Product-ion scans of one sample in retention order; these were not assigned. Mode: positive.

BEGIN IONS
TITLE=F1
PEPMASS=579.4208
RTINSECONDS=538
231.0055 16
330.0122 46
350.9866 28
375.0046 12
378.1274 12
413.0023 24
414.0629 13
450.0071 96
450.1848 18
451.1295 32
459.0314 100
459.9649 13
496.0049 24
535.2391 16
542.1690 12
551.2031 17
553.1781 13
560.1953 30
561.1515 15
563.1239 12
568.6157 13
577.3187 17
END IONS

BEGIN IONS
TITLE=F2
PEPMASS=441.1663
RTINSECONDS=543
127.0761 10
215.9010 11
229.0536 8
269.0125 11
280.0111 8
280.9899 9
282.9224 14
283.9651 12
285.0049 11
319.1259 7
353.0486 9
353.9745 8
356.1277 8
366.9982 10
393.0324 8
395.0840 16
403.1349 11
405.0191 23
421.0097 46
421.1400 8
423.0644 100
424.0490 17
END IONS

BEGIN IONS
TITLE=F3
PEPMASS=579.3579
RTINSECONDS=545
193.0842 14
301.0109 24
303.0130 41
327.9755 15
329.9430 15
345.1158 14
346.0115 53
369.9662 20
384.9586 13
404.0547 13
418.3066 20
432.0255 85
451.0500 100
452.0538 31
494.0583 80
495.1130 19
552.1386 18
560.0073 27
562.1185 44
563.2599 14
569.5533 15
577.2994 49
END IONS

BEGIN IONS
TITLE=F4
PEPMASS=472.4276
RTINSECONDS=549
198.0247 7
199.0398 9
213.0065 5
214.1245 7
216.0011 33
217.0399 6
282.9282 4
318.2066 5
347.8971 4
378.1785 4
384.8977 6
388.8656 4
412.9944 4
419.0847 9
427.0017 8
434.9772 9
441.2507 4
452.0355 5
453.1280 16
454.1194 11
454.3855 7
455.0247 100
END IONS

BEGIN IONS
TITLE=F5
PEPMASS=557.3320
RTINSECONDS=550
262.8976 5
302.0696 5
309.1624 6
347.8106 9
348.0516 10
348.9091 5
375.9337 12
406.9248 5
431.0720 67
432.0930 5
459.0245 100
459.4510 15
460.1778 6
497.4603 9
498.0572 5
522.2138 5
530.1321 59
531.1582 6
538.1432 12
539.1695 30
540.1069 17
541.1682 5
END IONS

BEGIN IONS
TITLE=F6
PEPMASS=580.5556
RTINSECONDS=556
303.0135 52
304.0125 8
328.0511 6
331.0042 10
346.0067 55
346.9718 9
352.0143 9
369.9720 5
380.0590 5
388.1442 5
414.0206 6
432.0136 78
433.0116 13
451.0645 84
452.0225 22
452.9853 5
494.0443 100
495.0529 23
536.1855 9
552.1232 22
553.1370 7
562.1226 6
END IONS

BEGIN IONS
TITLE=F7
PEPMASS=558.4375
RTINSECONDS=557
207.0465 5
262.8394 8
309.0461 9
347.9883 39
349.0074 22
364.9281 6
375.9470 26
376.8593 13
431.0436 54
432.0414 16
459.0117 100
459.4014 18
460.0017 38
460.5102 6
461.9856 5
513.1859 5
521.1363 5
530.1100 70
531.0166 17
531.2098 9
540.2327 14
542.1992 6
END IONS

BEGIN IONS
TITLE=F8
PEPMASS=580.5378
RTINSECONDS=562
303.0233 34
304.0540 12
327.0216 5
328.0164 8
331.0268 12
345.9781 42
346.9927 16
351.9588 8
379.9186 7
432.0351 100
433.0626 16
443.9123 6
451.0235 81
452.0720 27
494.0327 59
495.0788 27
536.2061 9
551.9776 6
552.2070 5
561.2448 5
562.1433 14
563.2466 10
END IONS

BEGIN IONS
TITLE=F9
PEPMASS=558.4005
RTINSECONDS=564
183.0349 11
311.2521 10
347.9614 13
348.9453 23
375.8916 29
381.0107 11
425.1299 9
431.0670 31
459.0372 100
459.2697 16
460.0589 30
461.0221 11
495.1597 11
513.2209 11
522.2377 11
529.6798 10
530.2323 52
531.0715 27
539.1417 37
540.1456 23
541.1482 21
542.1370 16
END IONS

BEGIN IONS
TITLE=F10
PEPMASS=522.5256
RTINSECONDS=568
183.9276 100
184.9431 4
347.8345 1
366.1469 1
369.8968 1
383.1467 1
392.2731 2
395.0533 1
410.9282 1
430.5057 2
438.9845 5
474.3656 1
477.0542 2
503.0718 2
503.2996 2
504.1872 88
505.1857 19
506.1829 3
END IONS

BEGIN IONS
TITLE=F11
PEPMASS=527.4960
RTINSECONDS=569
211.9945 7
229.1031 30
230.0748 5
235.0792 7
252.9380 5
253.1606 5
254.1102 18
271.1151 56
272.1319 17
281.1708 5
282.1213 5
300.1983 12
318.0623 13
318.2254 5
370.9683 13
371.9706 4
393.1761 6
491.2727 27
491.5011 6
492.2917 8
509.3222 100
510.3176 18
END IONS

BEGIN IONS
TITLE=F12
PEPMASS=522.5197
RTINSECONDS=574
183.9555 66
184.9507 6
186.0118 3
204.9780 5
236.0532 3
268.9284 3
286.1467 4
298.9631 3
326.9482 7
370.0321 3
395.1156 3
395.8975 3
436.9520 3
439.9903 6
442.8660 3
453.1470 3
497.9905 3
503.1432 3
504.1962 100
505.1719 27
506.1489 6
509.2726 3
END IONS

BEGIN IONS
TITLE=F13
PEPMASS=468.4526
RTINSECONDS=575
133.1100 4
135.0413 3
176.0218 3
194.0124 8
212.0616 100
213.0335 13
214.0478 2
216.0546 3
246.8974 2
279.9541 2
282.2863 4
300.1653 14
301.3102 4
302.0410 3
340.9911 3
362.9904 2
423.0530 3
432.1491 2
433.0879 2
450.1674 23
451.1982 15
452.2253 6
END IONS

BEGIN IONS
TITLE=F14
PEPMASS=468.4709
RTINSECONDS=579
146.8968 14
152.1923 10
159.0842 10
163.9905 7
192.9285 7
193.8367 7
194.0227 12
212.0237 100
241.1467 8
300.1506 14
346.0859 21
392.1467 11
392.9908 9
408.9557 18
433.8989 13
434.2133 16
448.9007 25
449.1643 13
449.5047 12
450.0506 35
450.1599 8
451.1773 34
END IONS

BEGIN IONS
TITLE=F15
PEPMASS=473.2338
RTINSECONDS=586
215.1144 5
225.0078 5
243.0566 5
250.9586 18
259.0407 5
285.0496 7
312.9795 11
325.0920 6
331.0040 16
338.9824 7
348.9269 6
357.0671 6
367.0045 6
384.9249 6
402.9767 7
419.0621 6
437.0393 41
438.0483 10
453.1348 7
454.0787 6
455.0410 100
456.0629 30
END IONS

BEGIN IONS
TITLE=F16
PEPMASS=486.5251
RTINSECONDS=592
170.0556 1
180.0352 1
198.0609 17
199.0348 3
230.0433 100
231.0338 12
231.9676 1
282.1036 4
300.1299 6
301.0424 1
450.2447 2
451.2057 2
468.2611 16
469.2049 4
470.2062 1
END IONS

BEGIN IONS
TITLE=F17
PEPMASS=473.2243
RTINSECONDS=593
143.8657 7
197.0221 6
211.0390 6
217.9281 9
236.0376 10
257.0258 14
267.9250 16
295.0034 10
313.0673 16
318.0191 6
326.1325 7
330.1174 8
337.8655 8
346.8351 6
396.0675 10
400.8754 16
436.9785 35
440.9279 11
444.0529 6
453.0904 6
455.0832 60
456.1539 100
END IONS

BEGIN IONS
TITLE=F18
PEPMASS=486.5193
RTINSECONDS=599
197.1783 4
198.0606 15
198.9876 5
222.0633 6
226.9707 3
229.9946 100
231.0212 13
253.9906 3
261.9594 3
300.1128 4
326.9610 3
333.1477 3
359.0752 3
402.9626 3
423.0990 4
438.9291 4
441.0929 4
442.1824 7
449.9908 3
467.1828 10
468.0720 16
469.0679 9
END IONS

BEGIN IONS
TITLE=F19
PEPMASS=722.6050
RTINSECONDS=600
290.9386 8
319.0002 12
334.8831 13
382.2336 9
396.9706 10
426.9313 11
476.0948 9
579.0046 9
602.2411 8
640.8760 11
661.3966 8
675.9766 8
677.0281 9
678.4280 10
700.3969 11
703.3398 19
703.5191 8
703.8881 14
704.1778 16
704.5331 35
705.3682 100
706.4341 11
END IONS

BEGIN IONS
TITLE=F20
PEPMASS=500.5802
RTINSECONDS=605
157.1607 8
170.8344 4
235.9912 16
264.8975 5
266.8965 5
283.0541 4
300.0355 6
302.9905 6
358.9532 20
388.0225 5
409.2730 5
438.1466 7
438.9281 4
443.1775 6
447.0858 6
467.0756 8
471.0217 4
481.1503 14
482.2749 100
483.2271 63
484.9095 21
485.1252 18
END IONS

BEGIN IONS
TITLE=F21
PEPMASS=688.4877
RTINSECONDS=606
240.9906 21
259.9905 13
281.8469 19
361.0216 14
503.0731 100
504.0832 35
558.1781 17
559.2659 18
587.1473 23
601.3346 13
604.9447 19
628.2952 14
634.1745 15
642.2094 18
651.3890 23
656.4316 15
669.2015 20
669.9244 32
670.3516 43
671.1823 27
671.3415 24
672.4526 18
END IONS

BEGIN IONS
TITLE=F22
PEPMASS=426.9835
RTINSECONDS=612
188.9483 4
229.0695 2
256.9488 2
258.9186 3
267.0367 4
269.0310 2
283.0050 8
285.0021 13
286.0187 3
294.9417 2
301.0417 2
308.9789 2
311.1050 3
323.0100 3
324.1747 100
325.1834 22
336.9592 2
379.1006 2
391.2377 2
407.0681 10
408.0413 2
409.0729 7
END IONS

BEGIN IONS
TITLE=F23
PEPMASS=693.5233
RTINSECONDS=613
281.9092 79
311.2185 21
332.9879 20
360.9131 14
376.0283 25
379.8346 22
406.0022 54
489.1357 18
525.1011 22
541.2094 23
541.6482 18
551.5154 31
572.3271 17
581.3040 19
657.1903 21
657.4473 23
660.4428 19
674.4194 100
675.4388 72
675.8687 18
676.3480 42
677.1221 16
END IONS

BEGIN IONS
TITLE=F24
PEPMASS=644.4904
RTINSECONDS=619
220.9523 6
257.1547 3
264.9777 3
300.7723 4
407.1721 3
415.8860 3
441.1026 4
442.9302 5
459.0718 14
461.0847 3
561.3481 4
562.1790 3
570.0831 4
577.1791 3
610.1418 3
625.2161 13
625.3844 6
626.3289 5
627.2591 100
628.0435 7
628.3855 10
641.1785 5
END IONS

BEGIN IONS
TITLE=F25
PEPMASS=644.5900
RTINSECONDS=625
279.0843 15
305.8594 17
331.0350 16
349.9662 54
359.9940 19
370.9631 18
415.0019 15
497.1060 26
508.2029 16
539.5685 15
561.1632 33
563.0519 27
567.2408 15
583.3085 23
591.5242 16
592.3989 16
609.2856 21
610.3378 21
625.2873 48
626.3030 50
626.4971 18
627.3254 100
END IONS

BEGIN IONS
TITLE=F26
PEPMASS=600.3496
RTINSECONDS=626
298.9279 19
312.8674 16
344.0274 27
414.9146 19
434.9354 23
465.1592 27
491.9913 18
511.1615 19
517.0420 43
518.1725 17
519.0811 20
526.9903 16
544.1469 20
552.4807 16
559.0216 21
565.1440 17
579.7020 15
580.1786 19
581.0563 30
581.2678 37
582.2503 61
583.2332 100
END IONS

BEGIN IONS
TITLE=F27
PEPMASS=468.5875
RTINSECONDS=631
183.9993 1
311.1816 28
312.1382 6
328.1347 12
329.1581 2
362.9596 1
368.1822 100
369.1942 17
370.2014 2
389.1404 1
408.9911 1
450.0156 2
450.4235 1
451.1648 4
452.1078 4
END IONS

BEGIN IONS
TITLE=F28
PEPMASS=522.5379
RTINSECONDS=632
183.9696 3
238.8163 3
248.1245 7
264.0625 3
266.0331 100
267.0204 13
268.0534 6
282.1241 3
282.3023 2
283.0497 2
300.1393 13
398.1780 2
437.8113 2
439.0142 20
440.0027 4
440.6818 2
440.9698 6
486.3224 3
503.3361 2
504.2427 16
505.2934 8
506.1621 8
END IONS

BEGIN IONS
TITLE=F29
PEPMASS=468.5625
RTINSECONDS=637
138.0520 16
179.9765 13
210.9772 100
211.9391 10
226.9595 9
281.1100 10
311.0421 14
311.2388 9
312.1837 14
326.1091 15
347.1335 8
368.2230 79
369.0743 14
369.2182 11
373.1820 21
391.0710 62
392.0844 34
409.1012 8
449.0988 33
450.1914 18
450.9636 9
452.0147 11
END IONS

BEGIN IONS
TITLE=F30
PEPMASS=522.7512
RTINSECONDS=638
235.9744 9
248.0746 18
266.0988 100
266.9255 9
267.1482 6
270.0840 7
282.1198 8
300.1372 9
332.9905 6
410.1468 8
433.2107 8
438.9967 85
440.1110 22
440.9919 11
441.9708 19
463.1169 11
487.1342 8
503.2962 7
504.2137 40
505.2556 16
506.0389 9
506.2985 6
END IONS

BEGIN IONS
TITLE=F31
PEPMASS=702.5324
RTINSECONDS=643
300.1801 5
308.9716 4
359.9708 8
392.0495 4
419.1220 4
431.0233 4
503.0922 100
504.0481 10
571.3372 5
619.1125 6
619.2526 4
654.4551 5
655.1954 8
666.1035 4
667.3591 6
682.4419 8
682.6474 4
683.2575 9
683.5877 4
684.4050 11
685.3110 34
686.3391 12
END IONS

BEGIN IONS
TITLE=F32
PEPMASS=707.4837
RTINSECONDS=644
266.9600 52
362.9283 52
410.1593 48
521.1685 54
533.3344 47
541.9598 49
587.2650 64
588.3522 62
589.2386 55
594.1899 80
621.3316 50
624.1634 58
626.2037 87
627.1312 61
647.2838 69
649.4445 60
663.3962 100
688.1997 54
689.1106 71
689.3848 85
690.4251 86
705.4030 87
END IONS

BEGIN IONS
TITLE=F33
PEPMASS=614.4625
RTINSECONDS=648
312.0217 9
322.8678 7
356.1232 18
357.0671 11
371.0110 17
399.9911 7
415.0490 100
415.9869 19
454.0538 8
455.1155 7
459.1805 7
514.2404 7
558.3842 7
559.2935 9
568.0464 7
572.7472 7
590.3053 8
595.3141 12
595.5554 8
596.4134 18
597.3081 82
598.2916 12
END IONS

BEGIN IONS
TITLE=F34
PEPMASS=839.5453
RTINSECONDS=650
427.9520 14
467.0991 18
505.1943 16
581.3076 14
584.2084 25
587.4166 16
707.3030 14
757.3071 26
775.3884 18
785.2600 14
793.3229 24
795.3517 16
803.2835 37
804.5422 23
819.6074 30
820.2084 28
820.4404 58
821.3517 100
822.3828 51
823.3318 30
823.5567 26
837.5687 23
END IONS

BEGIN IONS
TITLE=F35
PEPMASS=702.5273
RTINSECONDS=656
221.0418 6
266.9753 4
279.0221 5
315.0502 7
335.0067 5
371.0077 5
390.9481 5
425.1082 6
479.0971 5
503.1088 18
504.1140 5
621.0554 7
641.2801 8
657.2836 5
682.2996 7
682.5297 6
683.4148 12
684.4193 20
685.3248 100
686.0618 4
686.3637 32
700.4246 4
END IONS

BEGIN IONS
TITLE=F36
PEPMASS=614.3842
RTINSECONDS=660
177.0457 5
220.9994 5
264.9525 5
270.7317 4
315.1217 9
327.1793 3
332.9427 3
333.9204 3
356.1495 16
414.9904 18
452.2530 12
453.2751 3
508.9640 3
509.2532 4
531.0505 3
532.0223 3
553.2665 4
594.4010 6
595.3832 8
596.3760 7
597.2894 100
598.2878 15
END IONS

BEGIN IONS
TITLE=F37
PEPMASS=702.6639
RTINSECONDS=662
314.9865 23
390.9879 18
404.9596 28
407.0772 23
446.0085 21
543.2952 38
555.0601 19
561.3718 20
586.1255 22
587.3047 18
621.4182 18
642.0866 18
643.4291 19
644.1474 21
657.3268 23
665.2471 22
667.2584 33
683.3077 85
684.4857 94
685.1224 49
685.3341 100
686.5568 44
END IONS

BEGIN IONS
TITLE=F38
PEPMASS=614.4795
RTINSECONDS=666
283.0323 9
339.0532 9
356.1131 14
356.9777 15
414.9446 25
452.1544 41
507.9907 8
531.1365 22
532.0481 10
532.7498 38
532.9999 29
533.2701 18
536.1511 9
539.3584 9
551.1209 10
553.1766 9
555.3480 13
564.2096 9
595.0111 8
595.4592 17
596.5161 26
597.2855 100
END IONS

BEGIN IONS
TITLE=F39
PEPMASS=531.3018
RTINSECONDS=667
238.9077 15
273.0124 16
303.0216 12
328.9595 12
344.1780 15
404.0843 20
407.0370 13
411.1140 79
412.0082 26
447.8888 19
449.0243 57
449.9731 29
450.1552 14
451.0868 100
469.0233 14
469.8969 19
485.0827 15
512.1733 24
513.3784 13
514.0790 18
517.9203 18
518.3447 23
END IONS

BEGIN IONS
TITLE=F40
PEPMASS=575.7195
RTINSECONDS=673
238.9376 8
248.9537 5
253.9939 4
264.9394 6
319.0592 7
395.1414 4
410.9995 6
413.1948 16
414.1381 6
455.0988 100
456.1043 38
457.0623 7
471.1312 7
493.1197 4
495.1574 50
495.7748 5
496.2757 8
497.1310 5
556.3152 4
557.2247 7
558.1768 6
559.2318 5
END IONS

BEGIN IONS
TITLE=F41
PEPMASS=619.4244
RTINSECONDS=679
238.8851 3
264.9590 3
281.0845 2
313.1665 2
411.1177 2
455.2199 2
456.0342 2
499.1842 100
500.1955 38
501.2596 9
515.1644 3
519.7764 2
531.0615 2
538.8975 2
539.2305 14
540.1525 2
566.2732 2
599.3336 2
600.2502 3
601.1899 4
602.1373 2
603.1741 4
END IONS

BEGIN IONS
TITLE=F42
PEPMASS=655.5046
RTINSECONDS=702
250.9693 13
292.0221 13
324.9805 17
375.0731 100
377.0851 27
382.2258 13
394.0024 13
398.0855 22
465.0427 20
484.1119 18
572.9758 27
574.2739 13
582.3270 15
609.3149 18
619.5378 17
620.3022 13
623.2556 16
636.4046 44
637.3419 48
638.0696 14
638.3781 34
639.4052 26
END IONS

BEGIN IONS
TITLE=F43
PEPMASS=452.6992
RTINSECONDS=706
172.1037 7
184.1257 6
310.2158 12
311.2123 2
312.2102 100
313.2383 19
314.1126 1
435.1819 7
435.9601 5
436.1230 1
END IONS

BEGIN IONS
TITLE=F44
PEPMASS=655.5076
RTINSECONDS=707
283.1084 36
284.9863 25
331.0480 25
360.9449 23
375.0650 43
376.1539 36
392.9885 24
409.0755 22
429.0068 32
479.8657 22
481.0375 33
487.1889 22
559.3977 22
571.9868 42
572.9117 40
606.3783 26
635.4799 36
636.3824 100
637.2712 84
637.6833 35
638.2162 23
645.8032 23
END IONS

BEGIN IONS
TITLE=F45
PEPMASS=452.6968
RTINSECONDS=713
170.1456 2
172.0758 7
184.0843 4
310.1835 15
311.1562 1
312.2115 100
313.2515 28
314.2185 1
364.9020 2
406.1137 1
420.2717 1
434.9482 2
435.1758 1
END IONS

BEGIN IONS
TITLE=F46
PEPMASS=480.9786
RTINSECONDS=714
199.0219 15
226.8677 16
257.8974 10
310.8655 10
317.9908 21
318.8386 10
328.8741 14
354.9441 45
355.0981 21
356.0104 20
370.9872 14
396.9906 10
419.2026 19
433.0231 19
442.9888 58
444.0275 33
449.0554 12
451.0001 23
461.1012 100
462.0389 41
463.2017 17
476.3972 10
END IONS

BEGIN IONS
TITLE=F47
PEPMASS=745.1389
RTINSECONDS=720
306.9189 12
391.0526 9
421.0352 10
461.0751 29
463.1396 100
464.0489 34
465.1662 15
487.1238 18
571.2974 11
589.2770 12
602.4625 11
662.2438 8
663.2574 11
678.2426 11
707.3286 8
709.3603 8
725.4063 30
725.6011 20
726.4832 22
727.4374 30
728.4487 10
743.4372 26
END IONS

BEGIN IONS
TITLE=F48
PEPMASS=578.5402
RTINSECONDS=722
264.9635 16
265.1857 15
266.8906 13
282.9593 12
298.0556 12
326.9285 14
363.0290 12
392.0852 15
404.9906 13
449.2167 33
455.0298 16
487.2061 11
495.2082 62
496.1099 27
497.0911 40
524.1158 17
530.1786 12
532.2542 32
549.2164 13
559.0528 13
560.3619 100
561.3418 38
END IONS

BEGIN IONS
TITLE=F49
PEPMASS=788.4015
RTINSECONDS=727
256.9149 35
301.0300 49
411.9906 31
468.3607 31
505.2603 33
512.2648 36
530.1432 82
532.1511 32
603.1981 37
614.4602 45
616.5372 48
645.3494 36
705.1747 48
707.1368 39
726.5853 37
743.4379 31
751.4824 31
768.4225 98
770.4877 77
771.3798 100
772.4045 54
786.4491 35
END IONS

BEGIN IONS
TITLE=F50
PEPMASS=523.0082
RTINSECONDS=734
206.9594 9
224.7720 8
246.0215 7
250.9012 17
315.0292 100
315.9990 42
333.0381 12
333.9618 8
355.0432 13
378.8658 8
411.9961 11
439.9633 17
440.3371 23
440.5254 24
440.8847 58
441.3535 32
441.8709 70
442.7595 12
463.2095 10
467.0600 16
476.9279 9
477.9987 7
END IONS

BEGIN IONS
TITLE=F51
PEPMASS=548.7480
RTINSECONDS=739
262.0966 4
270.0607 6
274.0815 3
282.1649 16
283.1422 6
292.0995 100
293.1207 29
294.1780 9
295.1046 6
298.1091 5
300.1522 42
301.1186 10
318.0568 12
318.2264 7
319.1815 5
339.1311 3
356.1557 22
357.1399 7
398.1808 24
530.3651 28
531.3645 9
532.4905 3
END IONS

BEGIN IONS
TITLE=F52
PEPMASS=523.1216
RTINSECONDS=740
169.0019 24
266.0093 100
267.1071 22
268.0823 31
282.9687 32
316.0251 53
316.8709 25
350.9330 23
378.9371 22
380.1366 18
441.1194 85
441.9433 79
462.3571 18
463.1627 19
477.0721 20
478.1545 19
479.1237 18
500.3740 18
503.3737 34
504.2158 64
506.4848 18
507.2742 23
END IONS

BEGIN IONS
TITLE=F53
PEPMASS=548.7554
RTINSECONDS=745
282.1093 43
292.0673 100
293.0788 19
294.1108 25
300.0806 18
318.1158 17
334.9912 8
356.1531 9
398.0867 18
405.0792 10
418.9954 17
420.0468 9
431.9742 10
466.8977 14
503.2461 12
504.3101 8
529.3419 18
530.1381 29
530.3832 31
531.4512 15
532.1323 8
532.5648 17
END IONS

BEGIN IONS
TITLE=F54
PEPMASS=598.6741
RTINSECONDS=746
229.9660 21
298.2910 35
311.1830 29
342.1895 26
370.9928 27
438.0248 22
458.1616 85
459.2373 26
465.0753 24
473.9124 22
509.3391 23
523.1102 22
527.1159 27
537.1670 20
551.1240 19
553.2699 26
576.4572 25
579.2792 55
580.0566 25
580.3260 85
581.2955 100
582.3489 55
END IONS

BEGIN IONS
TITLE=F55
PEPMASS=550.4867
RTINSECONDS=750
270.1324 2
282.1261 7
283.1809 1
294.1075 100
295.1541 18
296.1371 2
300.1647 20
301.1266 3
514.3221 1
532.4087 11
533.3621 4
END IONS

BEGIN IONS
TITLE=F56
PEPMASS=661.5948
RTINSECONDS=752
283.0867 51
349.1049 37
405.1472 37
424.2063 26
475.1179 25
489.1132 52
490.2274 25
494.9214 31
518.2521 29
543.3265 34
551.1616 50
578.0918 30
600.2985 27
607.1386 30
617.3477 49
619.3166 44
627.3852 25
628.1668 26
642.3937 44
643.4660 100
644.0703 35
645.3298 50
END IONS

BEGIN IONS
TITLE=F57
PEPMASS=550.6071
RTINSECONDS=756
228.8032 1
265.1030 2
276.1352 2
282.1759 8
283.1265 2
294.1392 100
295.1023 17
296.1512 8
300.1579 16
301.1518 3
328.3122 1
354.9967 1
404.0531 1
433.1451 1
451.0834 1
463.0037 2
479.7094 1
513.1578 2
514.3593 2
532.3895 11
533.4473 4
548.3634 2
END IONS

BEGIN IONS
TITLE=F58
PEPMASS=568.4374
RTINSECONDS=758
258.0564 26
283.1093 45
293.0219 29
300.8247 24
301.1024 22
327.0026 27
363.0844 23
382.7113 28
383.0107 78
384.0824 23
463.1906 30
484.8701 29
487.0899 22
495.2574 100
508.1075 25
509.2761 23
524.1294 30
538.2937 26
549.1998 77
550.1895 29
550.4377 34
551.0294 66
END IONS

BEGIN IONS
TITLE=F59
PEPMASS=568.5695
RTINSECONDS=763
288.8969 25
299.0050 54
312.1846 23
349.9907 23
368.0220 24
376.9655 43
378.1599 30
383.0913 37
384.9818 26
464.1451 24
485.0672 25
487.0506 67
495.1048 25
502.2793 25
505.6502 24
507.1746 100
507.6509 26
521.1733 34
523.1437 30
533.1317 42
549.2834 89
552.3152 25
END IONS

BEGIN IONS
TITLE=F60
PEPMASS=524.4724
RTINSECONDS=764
144.9279 14
176.9586 16
179.0081 18
189.0509 25
256.8354 24
257.1880 20
266.0605 39
270.0472 65
271.0812 22
283.0996 36
294.9281 18
300.3261 21
300.9897 47
339.0289 66
355.1567 16
451.0680 100
463.1443 33
464.1316 17
477.1466 15
506.1731 25
507.2448 83
508.1268 49
END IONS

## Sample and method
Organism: Fungi
Acquired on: amaZon X
Preparation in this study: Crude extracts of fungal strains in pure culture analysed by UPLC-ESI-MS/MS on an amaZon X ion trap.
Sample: material: crude extract of pure fungal culture; method: UPLC-ESI-MS/MS, amaZon X; setting: root endosphere isolate
Data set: Metabolomics-based chemotaxonomy of root endophytic fungi - UPLC-ESI-MS/MS dataset
